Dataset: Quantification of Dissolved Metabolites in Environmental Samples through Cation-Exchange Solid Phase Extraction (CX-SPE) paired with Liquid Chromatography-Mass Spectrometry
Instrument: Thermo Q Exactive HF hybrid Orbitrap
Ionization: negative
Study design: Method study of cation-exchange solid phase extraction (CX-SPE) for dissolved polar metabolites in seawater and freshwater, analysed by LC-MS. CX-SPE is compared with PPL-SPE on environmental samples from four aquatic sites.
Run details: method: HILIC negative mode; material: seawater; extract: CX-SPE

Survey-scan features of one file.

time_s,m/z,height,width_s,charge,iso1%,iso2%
136,224.093,8.9e4,8,-,-,-
136,313.177,8.8e4,5,-,-,-
136,151.051,7.4e4,8,-,-,-
136,196.054,7.2e4,7,-,-,-
136,184.098,6.6e4,8,-,-,-
136,155.107,6.4e4,7,-,-,-
136,240.089,6.3e4,11,-,-,-
136,166.087,5.7e4,4,-,-,-
136,178.054,5.3e4,38,-,-,-
136,154.050,4.5e4,7,-,-,-
136,196.098,4.5e4,18,-,-,-
137,188.035,1.0e5,7,-,-,-
137,151.007,9.6e4,11,-,-,-
137,165.996,5.3e4,10,-,-,-
138,61.017,7.0e4,4,-,-,-
138,115.050,4.3e4,36,-,-,-
138,183.139,3.7e4,7,-,-,-
139,227.129,2.2e5,7,-,-,-
139,158.126,4.4e4,29,-,-,-
139,133.991,3.8e4,14,-,-,-
140,115.003,7.5e4,50,-,-,-
140,178.062,5.6e4,11,-,-,-
140,99.008,5.0e4,10,-,-,-
140,88.987,4.1e4,15,-,-,-
140,96.959,2.1e5,79,-,-,-
140,79.956,2.0e5,4,-,-,-
140,159.030,5.5e4,16,-,-,-
140,180.078,4.9e4,8,-,-,-
140,421.170,4.6e4,7,-,-,-
140,183.005,4.3e4,27,-,-,-
140,172.051,3.9e4,7,-,-,-
140,436.166,3.7e4,7,-,-,-
141,167.053,1.4e5,8,-,-,-
141,420.171,7.4e4,15,-,-,-
141,116.959,4.1e4,10,-,-,-
142,170.101,6.3e4,52,-,-,-
144,79.956,2.1e5,13,-,-,-
145,78.973,4.1e4,26,-,-,-
146,235.954,6.3e4,30,-,-,-
146,238.073,4.3e4,8,-,-,-
